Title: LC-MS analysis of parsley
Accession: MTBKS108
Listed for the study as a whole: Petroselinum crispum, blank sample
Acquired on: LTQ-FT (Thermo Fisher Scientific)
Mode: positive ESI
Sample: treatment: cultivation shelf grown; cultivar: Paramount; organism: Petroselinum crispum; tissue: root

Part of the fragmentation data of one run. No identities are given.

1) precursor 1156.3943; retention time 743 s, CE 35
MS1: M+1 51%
1136.300,100%
753.678,69%

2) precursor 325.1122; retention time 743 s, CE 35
268.176,100%
162.992,28%
269.278,16%
144.910,9%
289.114,8%
271.019,6%
307.105,4%
126.947,4%
212.131,4%
97.015,3%

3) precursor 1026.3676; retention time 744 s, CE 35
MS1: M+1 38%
822.442,100%
882.364,15%

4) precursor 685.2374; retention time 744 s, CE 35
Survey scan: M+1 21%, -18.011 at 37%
627.353,100%

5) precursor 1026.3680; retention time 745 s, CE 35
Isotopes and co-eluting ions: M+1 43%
965.679,100%
757.712,72%

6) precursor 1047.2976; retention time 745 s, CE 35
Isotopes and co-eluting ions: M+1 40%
543.203,100%
1029.852,76%
381.111,23%
885.894,22%

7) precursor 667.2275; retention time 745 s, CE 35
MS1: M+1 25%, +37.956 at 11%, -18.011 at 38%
606.877,100%
487.273,78%

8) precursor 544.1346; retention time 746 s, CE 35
381.129,100%
382.221,26%

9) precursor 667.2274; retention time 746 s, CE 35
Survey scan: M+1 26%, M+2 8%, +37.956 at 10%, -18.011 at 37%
335.312,100%

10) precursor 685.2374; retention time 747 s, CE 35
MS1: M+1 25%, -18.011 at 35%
550.785,100%

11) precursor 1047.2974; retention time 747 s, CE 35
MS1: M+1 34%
543.285,100%

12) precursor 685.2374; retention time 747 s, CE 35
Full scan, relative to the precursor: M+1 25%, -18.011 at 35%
504.916,100%
574.407,84%

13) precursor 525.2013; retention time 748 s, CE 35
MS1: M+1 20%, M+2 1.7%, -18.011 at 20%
435.207,100%
365.207,99%
343.911,45%
445.303,32%
300.036,23%
354.227,16%
436.125,12%
443.152,11%
508.221,11%
437.536,10%
347.248,9%
364.168,9%
507.231,6%
470.249,5%

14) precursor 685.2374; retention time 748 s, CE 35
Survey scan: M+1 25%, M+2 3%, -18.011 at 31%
665.355,100%
667.762,58%
540.086,53%
378.381,38%
507.939,28%
344.308,28%
351.788,23%
430.271,21%
642.507,21%

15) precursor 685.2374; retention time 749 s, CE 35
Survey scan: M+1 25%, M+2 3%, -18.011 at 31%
525.149,100%
589.285,85%

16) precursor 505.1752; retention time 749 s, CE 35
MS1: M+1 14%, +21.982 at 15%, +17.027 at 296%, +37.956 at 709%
486.843,100%
324.746,32%
323.003,22%
407.074,18%
282.210,15%
342.810,13%
163.197,12%
377.265,11%
469.278,10%
274.978,8%
296.686,7%
399.982,7%
424.317,5%
297.347,4%

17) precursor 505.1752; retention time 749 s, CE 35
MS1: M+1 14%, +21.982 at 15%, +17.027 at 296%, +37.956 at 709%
183.072,100%
344.755,45%
164.824,26%
489.311,23%
395.090,16%
296.371,11%
324.906,7%
271.057,6%
262.069,6%
253.180,5%
404.116,4%

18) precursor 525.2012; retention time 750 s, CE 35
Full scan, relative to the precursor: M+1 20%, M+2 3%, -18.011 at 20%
365.301,100%
444.838,85%
344.129,79%
435.233,67%
354.857,21%
443.322,19%
345.920,14%
508.003,9%
481.534,9%
498.588,8%
364.132,8%
467.089,4%
506.777,3%
409.397,3%

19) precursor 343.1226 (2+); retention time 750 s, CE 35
324.905,100%
163.004,38%
326.028,19%
324.108,14%
314.509,9%
127.057,6%
145.038,6%
180.951,6%
306.525,5%
271.176,4%
307.128,4%
272.180,4%
180.313,4%
297.230,3%

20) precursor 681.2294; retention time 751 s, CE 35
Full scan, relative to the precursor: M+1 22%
545.249,100%
519.119,70%
339.243,48%
543.228,27%
518.495,26%
524.132,22%
403.201,19%
324.751,17%
338.031,11%
504.871,7%
607.646,6%
266.968,4%

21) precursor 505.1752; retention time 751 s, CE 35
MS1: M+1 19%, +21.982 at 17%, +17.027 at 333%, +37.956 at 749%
486.943,100%
324.687,35%
415.100,20%
342.911,18%
323.093,11%
341.239,11%
485.418,11%
282.263,7%
429.952,7%

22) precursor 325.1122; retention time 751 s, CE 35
269.177,100%
268.321,37%
290.091,19%
270.154,16%
254.001,13%
162.907,13%
308.093,12%
163.894,9%
271.957,9%
145.972,4%
259.988,4%
200.000,3%
127.943,3%

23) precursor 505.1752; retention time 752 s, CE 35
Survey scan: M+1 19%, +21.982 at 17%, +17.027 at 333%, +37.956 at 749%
182.978,100%
344.998,63%
325.084,16%
163.058,14%
490.032,14%
323.056,13%
391.161,13%
341.332,12%
288.189,11%
471.728,10%
165.188,10%
447.211,9%
428.354,8%
274.296,3%

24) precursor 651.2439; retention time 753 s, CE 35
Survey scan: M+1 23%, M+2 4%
325.079,100%
559.614,92%
516.553,71%
579.122,70%
447.948,61%
314.953,38%
474.257,32%
270.984,31%
488.239,22%
309.009,21%
475.246,21%
440.798,17%
389.228,11%

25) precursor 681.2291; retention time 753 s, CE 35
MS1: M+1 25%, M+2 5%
518.994,100%
518.332,50%
545.250,33%
543.112,28%
662.275,27%
324.893,16%
544.093,15%
564.431,14%
519.608,13%
663.251,11%
459.179,11%
500.894,10%
504.880,9%
339.267,9%
486.269,7%
307.048,5%

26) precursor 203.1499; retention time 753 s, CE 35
158.043,100%
116.052,49%
87.963,36%
172.067,33%
115.056,11%
133.076,11%
70.049,6%
185.077,5%

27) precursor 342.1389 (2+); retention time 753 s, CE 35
325.195,100%
324.546,65%
162.888,38%
326.222,38%
314.602,10%
130.070,10%
180.791,10%
307.385,9%
289.330,7%
169.213,6%
237.107,6%
127.042,6%
306.702,6%
270.917,5%
312.130,5%
144.999,4%
182.971,4%
214.120,4%
282.965,4%

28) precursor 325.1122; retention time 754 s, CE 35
269.171,100%
290.027,28%
268.227,20%
270.171,18%
162.983,14%
271.943,13%
308.065,12%
254.040,12%
163.938,12%
289.358,5%
146.044,5%
259.831,5%

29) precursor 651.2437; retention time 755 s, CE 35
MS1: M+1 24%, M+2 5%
441.156,100%
474.363,97%
628.694,76%
426.920,57%
447.538,52%
488.146,44%
519.278,42%
343.068,38%
337.058,38%
631.757,36%
324.794,33%
634.422,21%

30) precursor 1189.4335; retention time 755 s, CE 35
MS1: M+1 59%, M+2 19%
1170.477,100%
1128.424,47%
